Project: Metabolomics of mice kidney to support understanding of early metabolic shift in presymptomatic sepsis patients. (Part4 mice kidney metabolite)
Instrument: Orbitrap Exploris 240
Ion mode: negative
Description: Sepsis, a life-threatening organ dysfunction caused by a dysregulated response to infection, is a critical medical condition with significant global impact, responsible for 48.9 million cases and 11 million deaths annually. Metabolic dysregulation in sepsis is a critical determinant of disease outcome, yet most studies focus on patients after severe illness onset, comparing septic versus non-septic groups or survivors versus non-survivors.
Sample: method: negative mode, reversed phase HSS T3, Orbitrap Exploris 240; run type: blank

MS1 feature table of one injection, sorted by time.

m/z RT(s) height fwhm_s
178.904 501 3.3e4 18
793.691 501 3.3e4 14
328.891 501 3.1e4 7
141.868 501 2.9e4 5
327.906 501 2.5e4 9
116.907 501 2.5e4 7
375.843 502 6.4e4 90
205.014 502 5.5e4 48
212.882 502 4.6e4 55
302.874 502 4.0e4 28
582.881 502 3.9e4 29
121.923 502 3.7e4 56
209.919 502 3.5e4 5
666.767 502 2.7e4 3
214.926 502 2.5e4 6
159.008 502 2.5e4 5
221.842 502 3.7e4 43
417.849 502 3.5e4 9
539.825 502 3.2e4 5
224.909 502 3.2e4 9
181.907 502 2.5e4 7
235.858 503 5.9e4 62
766.695 503 3.3e4 9
538.801 503 2.6e4 5
494.815 503 2.6e4 6
293.178 503 2.4e4 7
526.851 504 6.4e4 11
170.911 504 5.6e4 18
437.221 504 5.0e4 3
393.894 504 4.3e4 77
162.893 504 4.2e4 60
160.977 504 3.9e4 64
288.936 504 3.4e4 4
471.837 504 6.2e4 82
278.890 504 3.7e4 30
186.934 504 3.0e4 3
624.754 505 3.5e4 22
102.957 505 3.4e4 20
233.890 505 2.9e4 8
216.883 506 4.5e4 60
131.952 506 1.2e5 32
219.951 506 1.0e5 23
106.944 506 8.8e4 4
286.051 506 8.6e4 3
228.908 506 8.3e4 23
281.902 506 7.2e4 39
163.978 506 5.4e4 63
103.920 506 4.5e4 64
474.192 506 3.8e4 10
146.884 506 3.3e4 32
463.890 506 2.9e4 7
860.677 506 2.5e4 5
500.784 507 1.3e5 2
241.914 507 1.3e5 9
199.851 507 1.2e5 4
242.887 507 1.1e5 20
498.785 507 1.0e5 3
122.894 507 9.7e4 39
312.836 507 9.3e4 6
556.816 507 8.9e4 9
350.858 507 8.8e4 4
406.862 507 8.8e4 4
525.808 507 8.4e4 47
418.845 507 8.0e4 5
125.899 507 7.8e4 46
262.858 507 7.7e4 3
209.923 507 7.7e4 9
561.865 507 7.1e4 5
175.962 507 7.1e4 4
132.923 507 7.0e4 7
83.931 507 7.0e4 24
259.872 507 6.5e4 14
88.933 507 6.5e4 5
136.892 507 6.4e4 11
410.812 507 6.2e4 12
207.968 507 5.5e4 45
237.931 507 5.3e4 63
142.929 507 5.1e4 10
197.924 507 4.9e4 33
484.834 507 4.7e4 68
199.900 507 4.6e4 54
158.939 507 4.4e4 64
124.891 507 4.4e4 7
308.863 507 4.2e4 20
162.934 507 4.2e4 4
336.879 507 4.1e4 4
87.925 507 4.0e4 20
321.872 507 4.0e4 4
263.866 507 3.9e4 62
120.908 507 3.8e4 23
678.795 507 3.8e4 11
176.949 507 3.3e4 11
209.928 507 3.2e4 10
89.941 507 3.2e4 3
550.799 507 3.1e4 9
284.878 507 4.0e4 76
293.885 508 1.1e5 49
299.234 508 1.0e5 3
439.888 508 7.0e4 66
227.795 508 5.7e4 6
